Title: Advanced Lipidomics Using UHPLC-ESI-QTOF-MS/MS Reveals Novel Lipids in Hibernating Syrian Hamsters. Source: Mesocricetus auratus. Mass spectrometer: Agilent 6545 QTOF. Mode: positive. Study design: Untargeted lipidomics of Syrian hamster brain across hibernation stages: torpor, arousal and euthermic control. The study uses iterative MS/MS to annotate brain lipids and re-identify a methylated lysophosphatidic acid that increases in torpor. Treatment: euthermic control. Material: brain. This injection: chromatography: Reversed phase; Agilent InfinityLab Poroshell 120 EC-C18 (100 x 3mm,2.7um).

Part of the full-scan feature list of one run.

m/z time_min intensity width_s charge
936.622 6.18 1.0e3 6 1
843.513 6.18 8.0e2 8 -
558.425 6.18 7.7e2 25 -
900.551 6.18 7.6e2 6 3
437.353 6.18 7.4e2 25 -
605.455 6.19 4.6e3 21 1
395.305 6.19 1.6e3 9 -
409.321 6.19 1.2e3 8 1
889.900 6.19 1.0e3 7 2
901.394 6.19 1.0e3 8 2
423.336 6.19 9.8e2 12 -
806.918 6.19 6.8e2 9 2
641.544 6.19 6.6e2 76 -
994.863 6.19 6.6e2 7 2
950.488 6.19 5.6e2 10 -
774.448 6.19 5.6e2 4 -
877.895 6.19 5.5e2 5 -
1568.863 6.21 4.2e3 6 1
1546.882 6.21 4.0e3 7 1
1590.844 6.21 1.1e3 7 1
830.493 6.21 1.0e3 16 -
1181.750 6.21 8.1e2 6 1
493.434 6.21 7.4e2 9 -
366.140 6.21 7.1e2 6 -
769.498 6.21 6.6e2 10 -
829.569 6.21 6.6e2 5 -
921.886 6.21 6.4e2 5 2
521.385 6.21 5.4e2 31 -
575.503 6.23 1.7e3 9 1
852.475 6.23 5.7e2 12 -
553.389 6.24 5.1e3 7 1
808.512 6.24 3.1e3 15 1
788.543 6.24 2.4e3 6 1
793.499 6.24 2.3e3 6 1
771.517 6.24 2.0e3 6 1
906.525 6.24 1.6e3 14 -
884.543 6.26 4.9e3 14 -
815.480 6.26 1.2e3 6 1
455.348 6.26 5.9e2 26 -
445.375 6.28 1.1e3 10 -
928.506 6.28 8.0e2 15 -
103.956 6.29 6.7e2 149 -
601.516 6.29 5.6e2 5 -
602.521 6.29 5.4e2 5 -
880.487 6.31 1.6e3 7 1
965.296 6.31 1.1e3 7 1
924.268 6.31 8.9e2 6 1
144.102 6.31 5.5e2 12 -
252.124 6.31 5.3e2 38 -
858.506 6.33 2.6e3 7 1
564.429 6.33 2.2e3 26 -
878.491 6.33 1.2e3 17 -
569.383 6.33 1.1e3 27 1
734.497 6.33 5.5e2 15 -
826.537 6.33 5.4e2 7 -
251.185 6.34 6.6e2 106 -
566.429 6.34 6.5e2 58 -
754.538 6.36 1.1e3 7 1
900.473 6.36 9.8e2 17 1
101.060 6.36 6.0e2 16 -
744.598 6.38 4.6e3 7 1
625.519 6.38 4.2e3 8 -
726.588 6.38 3.9e3 7 1
868.518 6.38 2.1e3 5 1
814.559 6.38 1.6e3 9 1
797.532 6.38 1.6e3 7 1
819.514 6.38 1.5e3 8 1
841.496 6.38 1.1e3 7 1
699.551 6.38 1.0e3 30 -
879.494 6.38 8.4e2 16 -
766.580 6.39 3.2e3 6 1
876.551 6.39 1.2e3 7 1
226.134 6.39 1.0e3 45 -
912.622 6.39 9.7e2 6 1
565.433 6.39 9.3e2 24 -
626.570 6.39 5.3e2 18 -
856.507 6.41 2.5e3 20 1
242.977 6.41 7.8e2 170 -
967.486 6.41 6.5e2 13 -
414.373 6.41 5.9e2 52 -
944.501 6.43 7.3e2 11 2
933.509 6.43 6.9e2 6 2
700.555 6.43 5.5e2 36 -
784.511 6.44 3.4e3 16 1
721.585 6.44 2.7e3 7 1
806.492 6.44 1.1e3 17 1
828.476 6.44 6.2e2 18 -
762.507 6.46 4.4e3 7 1
494.566 6.48 3.0e3 22 1
731.541 6.48 1.2e3 17 -
268.998 6.48 9.6e2 107 -
752.522 6.49 1.5e3 7 1
760.511 6.49 1.3e3 19 -
601.518 6.51 1.5e3 8 1
793.549 6.51 1.0e3 6 1
790.559 6.51 6.6e2 7 -
210.113 6.51 5.5e2 33 -
730.538 6.53 2.5e3 18 -
955.491 6.53 1.3e3 7 2
977.474 6.53 9.4e2 14 2
